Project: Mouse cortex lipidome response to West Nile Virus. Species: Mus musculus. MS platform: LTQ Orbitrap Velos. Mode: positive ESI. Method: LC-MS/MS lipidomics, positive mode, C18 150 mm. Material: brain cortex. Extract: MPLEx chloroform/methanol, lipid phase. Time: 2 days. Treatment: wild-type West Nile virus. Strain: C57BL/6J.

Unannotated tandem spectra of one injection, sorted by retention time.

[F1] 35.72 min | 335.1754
mz: 148.9402; 159.1292; 190.9637; 197.2054; 205.0052; 213.0865; 215.0823; 222.9865; 231.1085; 243.1872; 255.1278; 271.2246; 277.1006; 279.1290; 279.7606; 281.1568; 283.0344; 304.8658
intensity: 1.2; 2.7; 1.3; 1.9; 5.7; 1.7; 5.4; 29.0; 3.1; 44.4; 2.7; 35.1; 11.6; 100.0; 1.2; 2.1; 8.0; 1.2

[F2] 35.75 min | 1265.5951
mz: 643.3787; 644.2877; 645.2895; 868.4598; 927.3954; 995.5814; 1037.1844; 1096.6155; 1211.3512; 1230.8365
intensity: 49.4; 100.0; 47.5; 1.9; 1.6; 2.6; 1.1; 2.2; 2.3; 2.2

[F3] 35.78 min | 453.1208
mz: 222.9982; 241.0271; 279.0564; 297.2070; 397.0671; 398.1186
intensity: 24.1; 2.4; 6.3; 1.5; 100.0; 3.4

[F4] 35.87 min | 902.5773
mz: 281.1891; 485.1821; 501.4274; 574.3873; 618.1402; 619.4483; 643.9164; 648.9004; 717.6436; 815.5507; 816.5889; 852.9082; 857.5021; 858.5393; 902.5679
intensity: 2.3; 6.5; 4.7; 7.0; 7.8; 2.4; 3.2; 3.3; 1.3; 100.0; 19.7; 6.7; 11.9; 6.0; 43.5

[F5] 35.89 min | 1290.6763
mz: 609.3243; 640.3884; 683.2288; 888.6012; 911.3889; 918.7860; 926.6562; 946.4036; 952.5659; 970.3903; 1073.5867; 1080.5347; 1167.6559; 1208.8573; 1231.6465; 1246.8878; 1263.5116; 1281.2886
intensity: 15.2; 34.4; 15.7; 100.0; 15.8; 26.3; 45.7; 21.6; 20.1; 22.5; 28.0; 39.7; 12.3; 16.9; 30.6; 19.5; 32.5; 52.0

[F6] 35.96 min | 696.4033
mz: 159.0700; 267.1909; 342.4205; 386.2817; 463.3266; 491.1037; 511.6151; 555.4369; 598.6412; 599.6071; 605.3664; 612.0927; 615.2454; 621.4088; 640.0866; 651.3957; 661.6365; 678.6228
intensity: 37.5; 54.1; 30.0; 39.1; 53.4; 28.2; 44.7; 68.9; 61.2; 68.4; 37.9; 65.5; 35.4; 30.6; 30.2; 98.1; 38.0; 100.0

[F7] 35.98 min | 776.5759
mz: 369.3825; 466.3370; 477.1940; 509.7871; 593.8053; 635.4667; 643.2881; 644.3113; 653.7639; 678.5712; 731.3650; 742.2151; 758.7280; 759.5577
intensity: 5.2; 7.7; 10.0; 8.4; 2.6; 7.9; 21.0; 24.7; 24.8; 4.1; 5.8; 11.6; 100.0; 9.8

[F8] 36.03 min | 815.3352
mz: 103.1396; 107.8725; 117.9116; 168.9736; 184.0728; 185.0765; 373.1983; 384.9335; 431.1540; 465.2332; 494.2500; 497.3482; 508.9470; 544.6942; 553.9212; 621.2887
intensity: 1.9; 1.8; 1.8; 1.9; 100.0; 12.8; 2.2; 1.8; 2.3; 6.5; 2.0; 1.7; 2.0; 2.0; 2.0; 2.6

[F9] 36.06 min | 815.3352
mz: 184.1012; 431.2870; 465.1747; 496.3703; 594.4621; 595.5017; 635.5266; 656.4083; 674.4772; 675.3713; 717.5232; 728.4382; 756.5187; 757.2063; 772.4277; 779.5802; 796.7865; 797.6506
intensity: 31.1; 15.6; 9.0; 9.0; 50.6; 100.0; 28.9; 11.2; 20.6; 9.3; 13.1; 30.0; 17.2; 9.7; 13.8; 30.6; 14.8; 70.7

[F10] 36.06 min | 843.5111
mz: 98.9839; 129.0548; 138.9037; 184.0728; 185.0771; 272.0410; 311.2378; 317.9771; 361.2728; 385.2711; 420.2784; 509.1736; 597.4581; 647.1884; 671.4996; 696.6759; 723.6515; 843.5079
intensity: 4.9; 5.8; 3.4; 100.0; 10.8; 3.0; 7.6; 3.3; 7.8; 9.4; 3.1; 4.1; 3.3; 3.0; 10.5; 3.2; 4.0; 29.5

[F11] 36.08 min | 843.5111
mz: 361.3103; 385.1596; 483.4906; 635.7859; 671.5978; 689.4651; 702.6500; 703.7144; 718.7563; 733.5509; 745.5848; 751.6385; 783.7289; 784.4556; 787.6615; 800.5103; 807.5912; 825.6279
intensity: 16.7; 13.2; 9.4; 3.6; 21.3; 5.7; 6.0; 3.7; 4.0; 3.9; 8.3; 8.3; 4.5; 4.6; 5.8; 11.9; 10.5; 100.0

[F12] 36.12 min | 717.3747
mz: 162.9796; 235.1676; 283.2089; 353.2640; 359.0250; 444.8236; 478.0329; 587.4729; 619.4760; 630.1456; 643.9392; 659.6503; 660.4034; 661.1449; 669.1918; 671.6396; 699.2910; 700.7549
intensity: 15.0; 14.5; 19.4; 14.2; 25.4; 17.1; 22.9; 14.1; 26.3; 18.8; 14.6; 30.9; 20.3; 13.6; 18.1; 21.4; 100.0; 16.2

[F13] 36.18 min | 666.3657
mz: 213.1631; 215.1424; 223.0511; 241.1938; 243.1733; 271.2050; 279.1137; 335.1759; 433.1526; 453.1214; 509.1841; 565.2458; 621.3090
intensity: 1.2; 3.6; 4.3; 1.0; 1.4; 6.9; 9.0; 10.4; 5.8; 8.3; 38.2; 12.5; 100.0

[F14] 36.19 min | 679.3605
mz: 155.0771; 207.1032; 378.3276; 436.3078; 489.5672; 493.4531; 494.5147; 525.1856; 555.7563; 604.6366; 617.4283; 619.4334; 621.2706; 635.3868; 636.7838; 643.5881; 661.4107; 662.7368
intensity: 6.8; 7.6; 9.5; 20.8; 8.8; 7.9; 9.2; 11.9; 6.2; 7.3; 9.5; 19.5; 21.7; 8.6; 10.1; 18.2; 100.0; 34.3

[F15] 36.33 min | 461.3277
mz: 170.0529; 179.0564; 206.0142; 208.0128; 220.0278; 266.2667; 322.2842; 360.2669; 378.2451; 408.2950; 443.3430; 444.3146; 445.2725; 461.3331
intensity: 1.7; 1.1; 5.5; 10.0; 1.5; 1.8; 36.5; 9.9; 25.8; 2.8; 67.8; 100.0; 5.4; 43.2

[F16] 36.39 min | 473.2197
mz: 305.0274; 319.1862; 331.1047; 361.1753; 385.2406; 410.4327; 413.3450; 417.1523; 427.6715; 428.3739; 455.3033; 456.0693
intensity: 1.2; 1.0; 2.2; 3.7; 1.0; 1.4; 1.1; 100.0; 3.0; 3.2; 16.4; 3.6

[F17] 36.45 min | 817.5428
mz: 219.1507; 341.4001; 538.3646; 575.0477; 576.3361; 620.5526; 621.4393; 632.3085; 658.5060; 676.6289; 687.8158; 688.4990; 689.5200; 731.1410; 756.5388; 774.6156; 781.6807; 799.6080
intensity: 9.4; 2.5; 3.1; 2.0; 74.7; 1.9; 3.9; 100.0; 3.5; 3.0; 7.7; 26.6; 1.9; 2.7; 3.8; 6.0; 1.6; 18.3

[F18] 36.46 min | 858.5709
mz: 91.0540; 93.0699; 95.0852; 110.0210; 117.0690; 118.8382; 120.9658; 124.9997; 184.0729; 207.9976; 341.3018; 446.0718; 465.2306; 480.7042; 487.2161; 651.5364; 673.5145; 771.4908
intensity: 2.6; 2.9; 5.4; 6.2; 2.2; 1.9; 32.2; 6.2; 100.0; 71.5; 2.7; 1.8; 2.7; 1.8; 4.0; 4.8; 7.6; 2.4

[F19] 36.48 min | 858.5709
mz: 184.1139; 207.8934; 574.2859; 651.6248; 660.1091; 662.5448; 673.5380; 691.6523; 760.5233; 770.7001; 771.6304; 773.7880; 798.7651; 799.6547; 815.3942; 822.6426; 840.7031; 841.5297
intensity: 3.1; 10.3; 3.1; 14.7; 2.6; 4.8; 100.0; 8.7; 7.0; 2.5; 54.2; 2.8; 3.7; 2.8; 4.5; 3.6; 22.2; 2.6

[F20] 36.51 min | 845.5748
mz: 163.1111; 184.0731; 194.2155; 219.1736; 268.0208; 286.9463; 312.3209; 350.0513; 499.3172; 534.8513; 571.8123; 577.2977; 613.5463; 651.9202; 662.4797; 704.4812; 763.2154
intensity: 17.5; 15.1; 3.9; 100.0; 3.5; 3.4; 4.4; 3.5; 3.5; 3.2; 3.9; 3.6; 3.3; 4.8; 9.9; 4.8; 3.9

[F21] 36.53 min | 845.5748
mz: 219.0724; 505.2860; 576.2642; 632.2450; 660.6913; 688.3735; 702.8972; 704.5033; 721.6429; 722.5707; 784.4463; 785.6508; 786.5310; 801.4965; 802.6055; 813.3607; 827.6075; 828.6112
intensity: 21.1; 3.5; 100.0; 91.3; 9.3; 13.6; 3.5; 6.3; 6.7; 11.0; 4.2; 8.0; 28.6; 7.7; 9.2; 3.7; 18.9; 4.7

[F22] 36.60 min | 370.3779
mz: 195.0628; 220.1188; 227.1521; 237.1714; 242.0975; 282.0753; 284.7503; 293.2448; 294.9231; 297.2683; 311.2515; 312.1650; 325.2743; 328.2915; 328.9981; 329.7173; 352.3086; 353.2316
intensity: 11.0; 4.0; 9.6; 10.6; 7.0; 6.3; 7.1; 4.3; 5.4; 5.6; 10.2; 7.9; 17.4; 32.8; 28.8; 4.1; 100.0; 37.3

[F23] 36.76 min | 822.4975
mz: 184.0721; 386.1489; 431.2095; 604.3829; 605.5332; 663.5193; 681.5254; 763.5873; 779.6095; 804.6145
intensity: 1.4; 34.4; 1.3; 100.0; 1.3; 2.4; 10.3; 2.1; 1.6; 10.0

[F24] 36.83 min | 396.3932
mz: 174.9485; 181.1866; 199.0673; 223.0583; 226.8450; 240.9843; 251.0056; 254.2657; 276.1855; 298.2962; 310.9825; 322.2241; 340.2838; 350.3932; 351.1453; 354.1935; 378.3862; 379.2321
intensity: 14.6; 11.1; 17.4; 100.0; 21.2; 12.4; 12.2; 11.9; 10.6; 8.9; 26.3; 27.1; 30.2; 42.6; 11.0; 31.9; 11.3; 32.9

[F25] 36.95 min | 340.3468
mz: 164.1635; 199.2190; 206.1759; 213.1828; 214.2402; 227.1812; 228.2693; 241.2674; 242.2708; 255.2140; 256.2372; 270.2910; 303.2613; 304.2979; 305.2920; 322.3166; 323.2829; 340.3418
intensity: 1.5; 2.2; 1.6; 1.8; 1.6; 1.8; 2.8; 2.6; 2.7; 3.9; 2.5; 3.3; 2.9; 1.8; 50.0; 4.7; 100.0; 17.2

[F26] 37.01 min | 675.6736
mz: 223.9313; 227.1671; 311.1220; 365.3478; 392.2858; 447.1352; 483.3104; 524.1913; 543.3979; 563.7047; 584.1167; 591.1336; 616.0900; 617.2170; 639.3744; 647.3424; 657.3846; 658.4562
intensity: 17.4; 19.4; 22.9; 13.5; 27.8; 44.3; 21.7; 72.7; 14.0; 42.4; 26.9; 26.1; 27.3; 16.6; 31.9; 14.4; 100.0; 43.9

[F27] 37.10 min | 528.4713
mz: 282.0031; 339.3689; 367.3523; 383.1639; 405.1447; 423.6785; 443.4303; 455.7533; 456.4142; 465.2705; 470.4662; 472.2517; 482.9961; 493.2432; 510.6520; 511.4622; 512.0716; 519.6251
intensity: 13.2; 22.7; 12.4; 19.5; 22.1; 11.0; 32.5; 19.2; 15.5; 49.6; 50.4; 29.6; 27.1; 11.4; 78.3; 100.0; 15.5; 15.0

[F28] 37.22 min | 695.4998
mz: 145.0883; 155.1084; 169.1206; 171.0713; 185.1571; 197.0405; 201.1765; 207.0717; 211.0942; 223.2083; 237.0948; 239.1124; 253.0663; 367.2701; 383.3512; 385.2903; 386.6606; 493.8302
intensity: 12.9; 13.1; 13.1; 22.9; 24.7; 15.2; 16.6; 11.0; 16.7; 11.7; 27.1; 19.8; 9.8; 16.5; 10.3; 100.0; 10.8; 10.8

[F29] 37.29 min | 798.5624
mz: 183.9968; 226.9378; 413.1273; 514.3895; 546.2838; 589.4349; 599.3344; 615.6178; 653.3691; 657.6576; 700.7758; 710.4631; 739.5959; 740.5769; 755.9695; 767.3934; 780.4719; 781.4500
intensity: 11.7; 4.3; 7.6; 6.7; 5.0; 5.9; 9.9; 5.5; 4.3; 14.5; 9.0; 4.8; 100.0; 14.9; 20.7; 5.8; 35.7; 12.9

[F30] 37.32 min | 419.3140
mz: 71.0763; 113.0538; 127.0415; 141.0949; 149.0229; 261.0530; 275.0231; 279.1445; 289.0469; 293.1086; 307.1685; 402.3232
intensity: 4.0; 5.0; 48.2; 6.9; 4.3; 13.7; 100.0; 2.8; 14.0; 17.5; 2.6; 1.0
